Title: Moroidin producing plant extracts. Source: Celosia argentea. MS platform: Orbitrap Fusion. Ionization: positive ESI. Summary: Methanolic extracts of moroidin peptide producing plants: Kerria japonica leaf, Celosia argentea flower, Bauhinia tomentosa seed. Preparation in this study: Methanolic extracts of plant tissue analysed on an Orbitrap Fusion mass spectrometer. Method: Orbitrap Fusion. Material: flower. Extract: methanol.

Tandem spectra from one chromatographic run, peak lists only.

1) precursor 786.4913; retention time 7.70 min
137.060	15
203.180	4
231.174	10
249.185	14
277.180	100
295.190	14
320.222	6
613.446	57
645.472	36

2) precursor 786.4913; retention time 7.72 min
137.060	16
184.073	5
203.179	5
231.174	9
249.185	14
277.180	100
295.191	15
320.222	6
613.446	59
645.472	37

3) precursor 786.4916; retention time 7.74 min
137.060	15
184.073	5
203.179	5
231.174	8
249.185	14
277.180	100
295.190	14
320.222	6
351.216	4
613.446	54
645.472	36

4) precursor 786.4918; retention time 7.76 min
137.060	15
184.074	9
203.180	4
231.175	9
249.185	13
277.180	100
295.191	16
320.222	5
613.447	56
645.472	35

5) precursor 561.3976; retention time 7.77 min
177.088	100
193.120	10
207.099	42
223.130	32
253.141	37
283.151	6
295.188	5
337.234	6
367.245	13
413.288	13
561.399	4

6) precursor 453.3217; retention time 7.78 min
395.362	11
417.345	100
453.321	13

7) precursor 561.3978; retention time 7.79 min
177.088	100
193.119	8
207.099	42
223.130	31
253.141	36
283.151	6
337.235	5
367.245	15
413.288	16
561.396	38

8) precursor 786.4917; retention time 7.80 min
111.044	4
137.060	16
184.073	18
203.180	5
231.174	9
249.185	14
277.180	100
295.190	19
320.223	5
337.273	4
613.446	65
645.472	39

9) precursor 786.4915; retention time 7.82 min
137.060	18
184.073	23
231.174	9
249.185	14
277.180	100
295.191	19
320.222	6
351.217	4
613.447	62
645.472	36

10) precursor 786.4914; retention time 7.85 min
137.060	14
184.073	33
203.179	4
231.174	9
249.185	12
277.180	100
295.190	19
320.222	6
613.447	56
645.472	37

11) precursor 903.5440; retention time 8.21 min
173.096	15
177.088	99
191.107	100
193.120	14
205.122	16
207.099	89
223.130	49
235.133	12
253.141	78
283.151	25
329.193	12
397.202	9
559.267	16
561.282	15
591.290	11
605.309	8
635.320	9
637.332	7
645.340	21
677.362	12
689.367	12
721.393	11

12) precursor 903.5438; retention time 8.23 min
71.050	7
173.096	20
177.088	100
191.107	85
193.119	16
205.122	16
207.099	66
223.130	54
235.133	23
253.141	72
283.151	17
299.182	8
397.202	21
559.266	28
561.282	30
575.298	9
591.293	25
605.308	15
607.325	10
635.319	11
637.338	13
645.341	11

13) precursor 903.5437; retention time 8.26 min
71.050	7
131.107	7
173.096	22
177.088	100
191.107	64
193.119	18
205.124	13
207.099	63
223.130	46
235.133	22
253.141	58
283.151	7
397.202	23
531.274	7
545.286	7
559.266	28
561.282	39
575.299	9
591.292	34
605.308	15
635.316	10
637.334	18

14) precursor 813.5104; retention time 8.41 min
183.040	3
184.073	44
185.076	5
200.119	3
317.208	6
339.267	4
358.241	3
519.294	31
535.289	17
745.584	6
813.505	100

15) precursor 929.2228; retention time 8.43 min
77.020	3
86.041	3
301.060	6
339.262	5
355.071	7
356.070	7
357.068	11
358.067	11
359.067	4
360.027	5
362.026	4
379.255	4
536.078	5
745.576	8
929.225	100
